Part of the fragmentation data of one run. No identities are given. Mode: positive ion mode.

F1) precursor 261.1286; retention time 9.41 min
strong (>30%): 261.1305
medium (5-30%): 90.9792 125.0184 160.0898 224.1304 126.0312 191.0283 244.1225 243.8881 161.0930 189.0914 206.1183 79.0524 179.0884
weak (<5%): 177.0877 218.1243 228.8850

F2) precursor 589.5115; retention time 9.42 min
strong (>30%): 587.5500
medium (5-30%): 226.9499 494.9055 587.4380 586.4194 216.9171 298.7596 253.9364 191.0248 351.9296
weak (<5%): 154.1337 496.8963 357.2176 533.3769 265.2639 368.9464 586.4861 299.9345

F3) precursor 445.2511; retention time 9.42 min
strong (>30%): 443.3339
medium (5-30%): 263.9641 242.9215 158.9674 399.9319 170.0284 443.2192 195.9173 407.2067 213.9827 277.1910 389.2785 442.3910 95.0461 134.0683 151.0035 195.0964 223.0109

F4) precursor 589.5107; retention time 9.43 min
strong (>30%): 587.5536
medium (5-30%): 587.5002 368.9543 587.2330 587.3412 177.1690 310.3306 321.9187 80.9502 586.4866 209.0791 235.9666 311.1815 185.9930 234.0114 369.9612
weak (<5%): 132.9645 534.3040

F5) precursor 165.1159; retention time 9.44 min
strong (>30%): 124.0864 148.0874
medium (5-30%): 125.0797 83.0585 84.0485 107.0583 162.1006
weak (<5%): 123.0915 110.0708 136.0949 80.9439 82.0640 147.0925

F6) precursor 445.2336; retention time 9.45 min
strong (>30%): 445.2372 443.3355
medium (5-30%): 443.2506 430.1713 331.9448 400.2390 196.0925 224.8063 399.2300 407.0157 295.9025 341.2006 101.0678 311.1965 147.0902 183.0617 197.0764 205.0843

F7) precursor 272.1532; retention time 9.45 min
strong (>30%): 231.1445 230.1491 270.2896 148.0876 232.1245 237.1114
medium (5-30%): 244.1188 216.0728 229.1220 270.2492 135.0005 173.0555 181.9454 173.0904 190.1411

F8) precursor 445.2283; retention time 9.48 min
strong (>30%): 443.3350
medium (5-30%): 90.9755 179.0697 255.1144 119.0966 399.2312 443.2475 147.0131 365.3296 263.9580 343.1682 331.9404 125.0982 181.0938 208.8921 333.1037 319.0003 425.2329

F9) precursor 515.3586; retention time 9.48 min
strong (>30%): 515.3534
medium (5-30%): 513.2761 513.2194 512.3322 334.1317 164.0893 211.0856 316.1451 513.5032 267.1190 204.9855 349.1325 138.0750 321.9141 379.1684 256.2614 344.0238 80.9473

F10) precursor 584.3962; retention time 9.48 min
strong (>30%): 582.3725 582.8876 584.3890
medium (5-30%): 322.2234 516.4344 581.6777 257.1381 438.1482 502.0829 81.0303 158.9638 325.1638 226.9551 399.9558 493.8361 119.0829 214.9365 295.9507

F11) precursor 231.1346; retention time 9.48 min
strong (>30%): 184.8910 150.0706 190.9002 104.0076 147.0151 148.0874 87.9776 162.9883 185.8948 190.0986 216.1083
medium (5-30%): 156.0820 130.0382 203.1316 124.0865 159.0934 213.0953 164.0074

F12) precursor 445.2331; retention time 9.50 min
strong (>30%): 443.3346 445.2392
medium (5-30%): 443.2922 399.2308 443.2351 387.2020 139.0781 151.0639 124.0425 205.0780 332.7942 148.0819 158.9605 171.1046 193.0479 253.1331 201.1021 234.0259

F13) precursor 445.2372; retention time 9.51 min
strong (>30%): 443.3367
medium (5-30%): 443.2929 179.0667 333.1100 124.0971 100.1106 237.1201 442.3816 443.2224 123.0485 165.0836 259.0286 399.2334 436.0731 197.0766 235.9601 137.0153 107.9655

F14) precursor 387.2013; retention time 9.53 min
strong (>30%): 387.1967
medium (5-30%): 385.2550 385.2239 216.9243 255.1201 168.0366 385.1853 185.8909 234.0223 341.1943 385.3002 169.0395
weak (<5%): 172.0827 105.0035 122.0333 183.0609 242.0611 252.8759

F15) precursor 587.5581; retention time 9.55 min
strong (>30%): 195.9678 216.9202 494.9011 584.0622 368.9442 585.3918 80.9469 584.3616 110.0779 275.8613 530.2753 184.8848 235.1470 323.1360 325.1688 419.2354 418.2704 585.5820

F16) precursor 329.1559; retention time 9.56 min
strong (>30%): 329.1556 90.9768
medium (5-30%): 158.9625 149.0618 283.1447 327.1438 207.1194 183.0681 108.9858 191.0166 233.1481 263.9572 105.0237 148.0093 90.8604 205.9915 235.8854 292.1248

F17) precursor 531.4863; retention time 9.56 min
strong (>30%): 531.4868
medium (5-30%): 226.9514 90.9785 158.9653 191.0192 226.8960 529.3896 446.2677 436.9435 529.2534 411.2298 529.2943
weak (<5%): 160.0699 170.0309 235.9540 318.9691 120.9829 454.9419

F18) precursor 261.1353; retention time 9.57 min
strong (>30%): 90.9780 126.0295 158.9586 189.1352 150.1125
medium (5-30%): 127.0237 189.0955 214.1032 163.0871 204.1417 131.0898 191.0318 244.1144 210.8869 217.1280 148.0013 202.1112

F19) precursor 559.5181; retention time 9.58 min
strong (>30%): 559.5188
medium (5-30%): 87.0444 557.4577 495.0057 513.3404 200.9510 516.2825 346.9728 414.9958 237.1492 246.0971 85.1010 195.9776 83.0869 171.0738 191.0075 213.0030 429.2849

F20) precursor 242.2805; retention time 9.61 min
strong (>30%): 90.9765 107.9690 198.9490 85.0979 126.0240 212.1218 80.9508 199.0956 213.9783 184.0877 201.1106 173.9852
medium (5-30%): 175.9512

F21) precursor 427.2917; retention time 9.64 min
strong (>30%): 90.9768
medium (5-30%): 165.0876 226.9488 425.2884 351.1844 123.0393 363.1400 367.2141 190.0219 175.0144 163.0002 163.1075 188.8981 370.1529 425.3481 121.0633 300.9761 383.0234

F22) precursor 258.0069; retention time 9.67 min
strong (>30%): 90.9763 190.0199
medium (5-30%): 104.0089 161.1163 148.0130 90.9520 155.9687 147.0426 85.1012 240.1507 139.0380 147.0137 230.1401 214.1118 216.1510 183.0724 191.0151 170.0298

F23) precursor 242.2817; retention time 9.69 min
strong (>30%): 242.2841
medium (5-30%): 90.9764 195.9677 142.1567 152.9668 175.0353 195.9118 107.9694 87.9766
weak (<5%): 225.1134 199.1237

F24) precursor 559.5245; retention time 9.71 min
strong (>30%): 559.5204
medium (5-30%): 226.9564 556.3755 557.4888 457.3074 515.3119 87.0419 337.1037 85.0998 557.2889 352.8441 195.9760 295.1433 254.9853 518.3456 89.0589 352.9092 259.9282

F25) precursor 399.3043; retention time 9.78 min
strong (>30%): 399.3062
medium (5-30%): 397.2837 397.2567 135.0041 162.0137 284.8126 255.0740 161.1310 213.9153 239.0870 269.1304 226.9548 233.0230 233.0786 369.2202 104.0103 147.0122 178.1111

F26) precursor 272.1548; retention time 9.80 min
strong (>30%): 230.1375 231.1273
medium (5-30%): 135.0068 270.2794 149.0707 228.1328 256.2624 232.0735 163.0775 214.0949 211.0575 148.0815 192.0898 132.9924 187.1240 239.1312 255.1582 204.1194

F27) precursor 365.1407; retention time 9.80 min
strong (>30%): 226.9541 90.9771 158.9632 295.1234
medium (5-30%): 363.2501 177.1005 323.1511 191.1060 293.1122 308.2070 91.9801 253.9349 80.9471 152.9664 284.7656 307.2216 227.0278 115.0809

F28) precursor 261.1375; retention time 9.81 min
strong (>30%): 90.9756 158.9624 126.0258 125.0294 238.0175 139.9903 195.9724 203.0708
medium (5-30%): 138.0853 160.1063 244.1538 245.1206 259.1101

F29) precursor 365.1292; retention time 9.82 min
strong (>30%): 365.1341
medium (5-30%): 90.9765 226.9530 158.9658 216.9212 243.0965 363.2094
weak (<5%): 363.1631 231.0977 127.0739 226.8959 311.1365 317.0026 217.1577 363.2484 149.0202 309.1647 253.9245

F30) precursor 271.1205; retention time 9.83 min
strong (>30%): 230.1395
medium (5-30%): 173.0928 228.0814 90.9805 231.1247 134.9997 149.0673 148.0743 223.1172 181.0830 231.1040 85.0997 225.0757 158.0739 202.0577 131.0700 172.0839 200.1234

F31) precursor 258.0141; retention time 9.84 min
strong (>30%): 90.9779 104.0100
medium (5-30%): 190.0201 87.9765 173.1095 191.0133 147.0184 240.2695 155.9680 243.1330 148.0125 188.9308 216.1503 120.9835 187.0945 191.0841 218.9191 105.0044

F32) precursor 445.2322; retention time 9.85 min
strong (>30%): 443.3411 399.2322 226.9503
medium (5-30%): 343.1646 195.9711 259.0327 443.2324 213.9846 111.0866 344.1976 211.0918 442.4061 128.9581 138.0663 87.9703 148.0121 263.9556 299.1496

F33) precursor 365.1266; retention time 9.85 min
strong (>30%): 90.9783 158.9630 226.9500
medium (5-30%): 363.1416 176.9737 363.1802 212.2055 223.0827 91.9872 317.0896 329.8143 253.0480 305.1384 168.0312 307.1585 184.8885 164.0081 128.9571

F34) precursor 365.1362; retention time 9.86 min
strong (>30%): 365.1370
medium (5-30%): 226.9475 158.9615 90.9778
weak (<5%): 162.9983 184.8894 363.2224 363.1407 363.4314 227.9470 226.9098 338.9064 363.1935 247.8170 321.9261 347.1775 175.9998 243.0753

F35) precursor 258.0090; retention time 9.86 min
strong (>30%): 90.9765
medium (5-30%): 104.0104 147.0093 105.0020 190.0207 189.9846 103.9167 87.9764 89.0625 217.1711 229.1122 239.1336 108.9847 176.0948 171.0987 172.9915 181.0400 187.0776

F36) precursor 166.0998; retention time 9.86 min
strong (>30%): 166.0983 124.0874
medium (5-30%): 148.0881
weak (<5%): 125.0730 149.0878 125.0493 108.0861 141.8949 107.0598 137.0967 135.0404 148.0701

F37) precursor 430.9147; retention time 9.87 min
strong (>30%): 226.9497 429.2792
medium (5-30%): 429.3159 428.2986 158.9655 227.9601 429.2157 90.9752 87.9813 429.3601 372.1662 233.0968 362.9334 101.0712 148.0141 252.8792 373.1956 163.1154

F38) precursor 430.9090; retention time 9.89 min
strong (>30%): 226.9533 429.2841
medium (5-30%): 90.9774 158.9633 429.3234 428.2999 227.9576 429.2374 105.0065 295.8981 193.0672 363.1378 147.0780 228.9610 412.9292
weak (<5%): 276.9938 429.2134 362.9404

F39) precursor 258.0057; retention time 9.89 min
strong (>30%): 90.9769
medium (5-30%): 104.0067 190.0204 148.0108 241.1254 130.0625 200.1005 215.0911 230.1282 225.2596 191.0183 149.0029 87.9757 157.0885 256.3045

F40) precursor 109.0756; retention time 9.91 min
strong (>30%): 109.0777
medium (5-30%): 108.0831

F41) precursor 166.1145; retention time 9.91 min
strong (>30%): 124.0868
medium (5-30%): 125.0712 84.0451 125.0899 148.0807
weak (<5%): 124.0260 83.0567 151.0096 122.0744 126.0682 107.0541 143.0721 131.0521 81.0439 111.0921 150.0666 110.0728 127.0874

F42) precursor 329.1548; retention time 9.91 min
strong (>30%): 329.1585
medium (5-30%): 90.9772 207.1216 181.0846 208.1395 124.0832 285.2933 155.0652 91.9814 123.0417 327.1839 89.0571 183.0973 87.9759 148.0827 261.0049 169.1203 215.9497

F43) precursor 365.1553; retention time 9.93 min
strong (>30%): 90.9763 158.9647 226.9486 363.1799 251.1373
medium (5-30%): 195.9712 161.0204 162.0119 235.1294 193.0856 363.0240 123.0403 295.0618 305.0946 291.1254 82.9451 345.1416 172.0075

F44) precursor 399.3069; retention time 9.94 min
strong (>30%): 399.3083
medium (5-30%): 397.2881 397.0078 353.2295 181.0829 82.9441 357.1785 220.1071 233.0282 260.9718 226.9565 267.1172 397.2548
weak (<5%): 101.0730 104.0072 268.9971 296.1450 311.2812

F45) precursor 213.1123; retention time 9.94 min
strong (>30%): 213.1093 152.0112
medium (5-30%): 170.1927 198.0870 196.0951 199.1205 170.9947 177.0905
weak (<5%): 173.0768

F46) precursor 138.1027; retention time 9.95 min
strong (>30%): 138.1024
medium (5-30%): 93.0770

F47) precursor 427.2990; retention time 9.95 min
strong (>30%): 427.3048
medium (5-30%): 226.9565 425.2212 90.9760 425.1878 158.9704 425.2792 425.5164 140.8431 237.1149 255.0655 256.9691 274.9230 170.0228 188.1246 255.1612 208.9201 229.9566

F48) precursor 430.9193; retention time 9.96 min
strong (>30%): 226.9496 158.9641
medium (5-30%): 429.3067 428.3087 137.0622 90.9776 170.0296 191.0202 428.2809 226.9135 159.9713 429.2440 362.9305 363.0141 259.0042
weak (<5%): 148.0080 293.8755 297.8939

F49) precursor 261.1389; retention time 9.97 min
strong (>30%): 126.0285 90.9797 155.0820 125.0344 135.0954 158.9599 164.0803 135.0024 219.1095

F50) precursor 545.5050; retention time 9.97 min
strong (>30%): 545.5050
medium (5-30%): 90.9780 80.9429 543.2216 226.9510 345.2402 543.3647 258.1035 502.1588 82.9452 133.9970 168.0354 229.0428 232.0323 317.8743 362.0562 500.9837 216.9213

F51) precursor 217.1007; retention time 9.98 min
strong (>30%): 217.1034
medium (5-30%): 80.9467 90.9781
weak (<5%): 148.9356 173.9910 175.0613 148.9792 82.9428 147.0965 186.1037 189.0772 147.9976 170.9615

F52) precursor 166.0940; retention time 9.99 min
strong (>30%): 166.0979 124.0876
medium (5-30%): 148.0897
weak (<5%): 125.0843 81.0406 84.0431 107.0109 149.0717 144.1554

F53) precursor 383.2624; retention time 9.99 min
strong (>30%): 381.1356 381.1867 80.9492 123.0427 216.9216 233.0303 170.0352 267.1372 336.2551 210.0826 167.1128 193.0833 295.1524 195.0931 101.0684 148.0510 298.0879 90.0566

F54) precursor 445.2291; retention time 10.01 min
strong (>30%): 443.3337 443.2259
medium (5-30%): 443.2836 331.9507 158.9684 226.9549 90.9773 183.0631 400.2330 269.1453 242.9278 400.1548 134.0682 378.9633 156.0121 308.2636 442.4595 367.0738

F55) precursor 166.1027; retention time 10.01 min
strong (>30%): 124.0867
medium (5-30%): 125.0730 125.0886 148.0861
weak (<5%): 84.0449 147.0916 83.0616 125.0505 111.0626 85.0359 82.0637

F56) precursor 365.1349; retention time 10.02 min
strong (>30%): 365.1369
medium (5-30%): 226.9541 90.9760 158.9647
weak (<5%): 363.2160 363.1662 230.9878 159.9631 331.1886 184.8953 228.0702 255.0030 124.0872 157.8373 227.9572 294.9958 296.9698 139.1071

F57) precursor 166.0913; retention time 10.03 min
strong (>30%): 124.0863
medium (5-30%): 125.0714
weak (<5%): 84.0427 83.0635 123.0829 149.0937 148.0865 137.0832 110.0562

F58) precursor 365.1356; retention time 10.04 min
strong (>30%): 365.1365
medium (5-30%): 158.9653 90.9775 226.9521
weak (<5%): 363.2466 363.1770 80.9480 181.0831 319.2757 162.0117 249.1537 201.0429 85.0270 233.1025 304.1130 319.0708 307.1935 324.0273

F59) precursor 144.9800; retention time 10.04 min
strong (>30%): 121.9663
medium (5-30%): 144.9828 131.9617
weak (<5%): 122.9694 123.9628

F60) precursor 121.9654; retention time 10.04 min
strong (>30%): 121.9653
medium (5-30%): 94.0662 79.0518

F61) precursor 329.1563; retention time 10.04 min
strong (>30%): 329.1566 90.9766
medium (5-30%): 283.1492 123.0436 191.0158 207.1287 255.1200 158.9643 137.0633 290.9512 126.0203 138.0681 80.0257 103.0687 209.1541
weak (<5%): 190.0822 220.0130 234.1437

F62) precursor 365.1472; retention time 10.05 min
strong (>30%): 226.9500 90.9758 158.9652
medium (5-30%): 363.1743 305.1374 223.1223 301.7025 323.0565 160.9689 213.9889 101.0589 335.1796 239.1610 295.1367 363.1000 124.0459 200.9536 243.0968

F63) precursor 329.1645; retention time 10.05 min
strong (>30%): 90.9763 158.9620 191.0145 207.1339 124.0865 138.0657 165.1195 186.2197 260.0691 283.1580
medium (5-30%): 105.0013 201.1141 224.0302 241.0876 327.2425 120.9875 208.9095 305.9655

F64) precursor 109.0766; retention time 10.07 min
strong (>30%): 109.0760
weak (<5%): 82.0655

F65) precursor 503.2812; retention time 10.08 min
strong (>30%): 503.2839
medium (5-30%): 501.3758 501.3257 337.1091 457.2893 298.9676 298.9283 395.0660
weak (<5%): 294.9821 366.1574 135.0756 300.9915 396.3571 170.0289 197.0881 375.1532 418.0060 90.9725

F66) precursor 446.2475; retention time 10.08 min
strong (>30%): 443.3322 444.3397 263.9628 399.9312 331.9460 175.0194 399.2236
medium (5-30%): 308.0193 309.9723 316.2756 175.1431 229.0750 319.0166 184.9808 444.1564 174.9357 273.9607 397.9148

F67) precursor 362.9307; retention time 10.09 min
strong (>30%): 226.9502 158.9647 90.9777 361.1407
medium (5-30%): 279.7937 361.1961 359.0912 92.9824 193.0812 347.2533 243.1045 215.1222 80.9378 132.9870 195.9607 253.1111 296.1158 175.0337

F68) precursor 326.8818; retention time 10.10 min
strong (>30%): 90.9757 158.9652
medium (5-30%): 325.1617 325.2149 87.9756 325.1373 148.0011 207.1318 190.9649 191.0211 258.0467 259.1306 150.0731 124.0864 179.0719 189.0498 231.9255 161.1117

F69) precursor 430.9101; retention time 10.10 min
strong (>30%): 226.9516 90.9753 429.2852 428.3063
medium (5-30%): 429.2018 429.3202 158.9583 217.0861 226.9060 428.4282 383.3024 184.8949 190.0130 375.2168 294.9565 100.0595 299.1185 309.1520

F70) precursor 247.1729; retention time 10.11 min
strong (>30%): 124.0875
medium (5-30%): 148.0871 125.0891 189.1403
weak (<5%): 165.1131 207.0929 84.0443 150.1098 190.1028 108.9818 222.9727 204.1152 165.0876 188.1194 189.1190 190.1248

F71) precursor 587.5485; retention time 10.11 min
strong (>30%): 587.5507
medium (5-30%): 406.0155 494.8995 585.4807 368.9537 426.9239 190.0201 216.9277 496.8939 585.2800 151.9779
weak (<5%): 386.9598 331.2632 460.9913 494.9540 369.1796 226.9464 280.1555

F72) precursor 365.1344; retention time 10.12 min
strong (>30%): 365.1354
medium (5-30%): 226.9540 158.9630 90.9754 162.9967
weak (<5%): 363.1862 228.9590 181.0893 303.1232 268.1622 322.9727 226.0793 348.1613 159.9673 185.1230 227.1103 182.1136 345.0911

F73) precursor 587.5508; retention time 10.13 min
strong (>30%): 587.5472
medium (5-30%): 368.9496 105.0028 235.9672 233.0338 494.8936 494.7671 195.9835 211.0822 450.9953 395.1316 585.4835 331.9424 585.3656 234.0198 475.3187 496.8973
weak (<5%): 171.0508

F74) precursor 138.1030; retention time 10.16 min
strong (>30%): 138.1025
medium (5-30%): 122.0922

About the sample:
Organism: Homo sapiens
Mass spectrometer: impact
Run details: clinical group: healthy; method: C18 reverse phase, ESI positive, Maxis Impact HD; material: feces; extract: ethanol-water (9:1); time: day 2
Data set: Malawi Legume Study
Tags: Stool, metabolomics
